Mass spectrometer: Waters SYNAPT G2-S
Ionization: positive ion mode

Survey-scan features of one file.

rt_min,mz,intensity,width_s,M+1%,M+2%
2.97,223.1476,2.0e3,71,-,-
2.97,293.2258,1.9e3,38,-,-
2.97,185.1322,1.9e3,55,-,-
2.97,165.0702,1.8e3,50,-,-
2.97,152.0626,1.8e3,38,-,-
2.97,179.0854,1.7e3,42,-,-
2.97,159.0082,1.7e3,25,-,-
2.97,141.0703,1.7e3,52,-,-
2.97,171.1168,1.6e3,66,-,-
2.97,237.1625,1.5e3,47,-,-
2.97,463.3031,1.5e3,63,-,-
2.97,322.1338,1.4e3,21,-,-
2.97,215.1409,1.3e3,38,-,-
2.97,178.0780,1.2e3,25,-,-
2.97,241.1950,1.2e3,47,-,-
2.97,241.2358,1.2e3,68,-,-
2.97,309.2572,1.2e3,64,-,-
2.97,343.2953,1.1e3,68,-,-
2.97,239.1788,1.1e3,25,-,-
2.97,145.1017,1.1e3,47,-,-
2.97,277.1938,9.8e2,30,-,-
3.03,139.0870,2.6e3,26,-,-
3.03,169.0994,1.8e3,47,-,-
3.03,125.0712,1.6e3,26,-,-
3.03,143.0850,1.6e3,30,-,-
3.03,282.1197,1.3e3,25,-,-
3.03,143.0308,1.3e3,30,-,-
3.03,642.3590,1.3e3,21,-,-
3.03,767.0913,1.1e3,21,-,-
3.09,289.0331,3.3e3,25,-,-
3.09,366.1731,2.0e3,47,-,-
3.18,794.1898,6.6e3,21,40,39
3.18,778.2155,5.5e3,21,-,-
3.18,608.3842,3.2e3,33,-,-
3.18,263.0965,2.5e3,16,-,-
3.18,762.2180,1.8e3,257,-,-
3.18,342.2631,1.8e3,26,-,-
3.18,613.1816,1.8e3,177,-,-
3.18,217.1046,1.6e3,55,-,-
3.18,103.9560,1.4e3,127,-,-
3.18,445.2924,8.7e2,21,-,-
3.18,531.3100,7.7e2,38,-,-
3.24,550.3847,3.5e3,30,-,-
3.24,552.4015,3.1e3,26,-,-
3.24,213.9336,2.0e3,17,-,-
3.24,688.1983,1.5e3,244,-,-
3.24,525.2916,1.4e3,30,-,-
3.24,209.1722,1.2e3,89,-,-
3.24,551.6300,1.2e3,197,-,-
3.24,470.3240,7.6e2,30,-,-
3.32,550.3279,6.2e3,30,38,-
3.32,538.3853,3.1e3,35,-,-
3.32,483.2761,2.5e3,52,-,-
3.32,547.2211,2.4e3,35,-,-
3.32,363.2160,2.4e3,17,-,-
3.32,537.1645,1.5e3,186,-,-
3.32,531.2470,1.3e3,17,-,-
3.32,806.4174,9.0e2,21,-,-
3.38,526.3284,4.6e3,25,39,-
3.38,567.3256,3.9e3,25,-,-
3.38,131.0022,2.9e3,16,-,-
3.38,503.2558,2.8e3,47,-,-
3.38,572.3658,2.3e3,25,-,-
3.38,609.3081,1.3e3,30,-,-
3.38,521.2651,1.2e3,21,-,-
3.46,515.3120,3.6e3,30,-,-
3.46,191.0230,3.2e3,16,-,-
3.46,687.2012,2.4e3,38,-,-
3.46,514.2820,1.9e3,16,-,-
3.46,706.1306,1.6e3,92,-,-
3.46,239.1043,1.6e3,38,-,-
3.46,314.1426,1.3e3,16,-,-
3.46,787.5932,1.1e3,26,-,-
3.46,161.1325,1.0e3,17,-,-
3.46,187.0876,8.8e2,17,-,-
3.52,205.0643,6.3e3,33,-,-
3.52,553.2419,3.6e3,30,-,-
3.52,508.3379,3.5e3,30,-,-
3.52,574.2198,3.5e3,30,-,-
3.52,508.3738,3.0e3,30,-,-
3.52,536.2625,2.7e3,25,-,-
3.52,125.0002,2.4e3,42,-,-
3.52,591.1970,2.0e3,21,-,-
3.52,159.1173,1.6e3,89,-,-
3.52,139.0509,1.4e3,26,-,-
3.52,594.2831,1.4e3,42,-,-
3.52,530.3036,1.4e3,85,-,-
3.52,664.4567,1.2e3,43,-,-
3.52,451.2703,1.0e3,30,-,-
3.52,623.4385,9.6e2,30,-,-
3.59,599.4380,2.7e3,21,-,-
3.59,616.3445,2.5e3,38,-,-
3.59,780.1496,1.8e3,106,-,-
3.67,416.3357,6.6e3,42,25,-
3.67,191.0489,3.8e3,30,-,-
3.67,233.0782,1.4e3,47,-,-
3.67,386.2766,1.1e3,38,-,-
3.73,564.3111,6.4e3,30,-,-
3.73,482.3591,6.0e3,26,31,-
3.73,627.5315,5.0e3,35,55,-
3.73,414.3202,4.4e3,33,-,-
3.73,508.2810,4.2e3,26,40,-
3.73,836.5403,2.2e3,38,-,-
3.73,651.5333,2.0e3,26,-,-
3.73,124.0250,1.2e3,43,-,-
3.73,415.0355,1.0e3,47,-,-
3.73,635.2425,9.7e2,26,-,-
3.81,484.2810,4.4e3,35,37,-
3.81,468.3078,3.5e3,33,-,-
3.81,565.2505,3.3e3,43,-,-
3.81,332.2430,2.8e3,33,-,-
3.81,245.1500,2.3e3,30,-,-
3.81,625.5164,2.2e3,43,-,-
3.81,808.5129,1.9e3,47,-,-
3.81,167.1181,1.3e3,21,-,-
3.87,464.3122,5.6e3,30,26,-
3.87,213.1237,5.1e3,25,-,-
3.87,599.5016,3.6e3,38,39,-
3.87,462.2976,3.3e3,51,-,-
3.87,220.1333,1.7e3,30,-,-
3.87,165.1023,1.7e3,21,-,-
3.87,751.1176,1.2e3,85,-,-
3.96,500.2775,4.9e3,30,22,-
3.96,388.3046,2.2e3,30,-,-
3.96,784.5862,1.8e3,38,-,-
3.96,486.5026,1.7e3,251,-,-
3.96,742.0715,1.3e3,35,-,-
4.02,518.2622,6.0e3,30,32,-
4.02,516.2475,5.4e3,21,-,-
4.02,818.5071,5.3e3,30,42,-
4.02,794.5069,5.0e3,21,-,-
4.02,305.0138,4.1e3,21,-,-
4.02,542.2603,4.1e3,33,-,-
4.02,524.2740,3.8e3,43,-,-
4.02,602.2029,3.7e3,33,-,-
4.02,548.2743,3.6e3,43,-,-
4.02,538.2325,3.6e3,33,-,-
4.02,578.2024,3.4e3,33,-,-
4.02,556.2179,3.2e3,21,-,-
4.02,570.2872,3.2e3,25,-,-
4.02,562.2299,3.1e3,21,-,-
4.02,114.0667,2.8e3,21,-,-
4.02,506.2634,2.7e3,21,-,-
4.02,546.2941,2.7e3,38,-,-
4.02,502.3474,2.5e3,16,-,-
4.02,842.5059,2.4e3,21,-,-
4.02,522.2814,2.0e3,59,-,-
4.02,460.2822,1.9e3,33,-,-
4.02,831.6758,1.7e3,37,-,-
4.02,282.2791,1.4e3,21,-,-
4.02,848.5579,1.3e3,30,-,-
4.02,740.0734,1.3e3,89,-,-
4.02,386.2890,1.2e3,26,-,-
4.02,503.1064,1.0e3,35,-,-
4.02,143.0848,1.0e3,56,-,-
4.08,516.3042,6.7e3,26,35,-
4.08,527.0919,6.7e3,21,-,-
4.08,514.2294,6.0e3,16,-,-
4.08,828.5488,5.8e3,30,-,-
4.08,343.0443,5.7e3,21,-,-
4.08,822.5327,5.7e3,35,36,-
4.08,531.2468,5.1e3,21,-,-
4.08,501.2345,4.9e3,30,-,-
4.08,267.0583,4.5e3,21,-,-
4.08,771.1609,4.0e3,16,-,-
4.08,177.0331,4.0e3,26,-,-
4.08,556.2818,4.0e3,38,-,-
4.08,588.3396,3.2e3,30,-,-
4.08,824.5521,2.9e3,21,-,-
4.08,708.1266,2.9e3,30,-,-
4.08,576.3422,2.8e3,38,-,-
4.08,726.0962,2.7e3,38,-,-
4.08,558.2372,2.5e3,30,-,-
4.08,289.0390,2.5e3,21,-,-
4.08,280.0963,2.5e3,273,-,-
4.08,181.0983,2.2e3,25,-,-
4.08,586.2294,2.1e3,33,-,-
4.08,710.1217,2.0e3,30,-,-
4.08,802.5352,1.9e3,16,-,-
4.08,511.1141,1.8e3,16,-,-
4.08,327.0675,1.7e3,16,-,-
4.08,499.1523,1.6e3,16,-,-
4.08,707.1281,1.3e3,94,-,-
4.08,497.2063,1.1e3,42,-,-
4.16,485.2618,5.4e3,30,-,-
4.16,507.2478,5.3e3,25,-,-
4.16,523.2206,5.2e3,26,-,-
4.16,431.2757,4.3e3,21,-,-
4.16,724.0992,3.1e3,30,-,-
4.16,845.6938,2.0e3,50,-,-
4.16,452.2776,1.9e3,30,-,-
4.16,843.6762,1.6e3,47,-,-
4.16,153.1391,1.5e3,38,-,-
4.16,385.1730,1.2e3,35,-,-
4.22,125.0712,5.8e3,22,-,-
4.22,166.0728,2.7e3,26,-,-
4.22,550.3211,2.6e3,25,-,-
4.22,563.2210,1.9e3,38,-,-
4.22,558.2562,1.5e3,38,-,-
4.22,651.1694,9.0e2,33,-,-
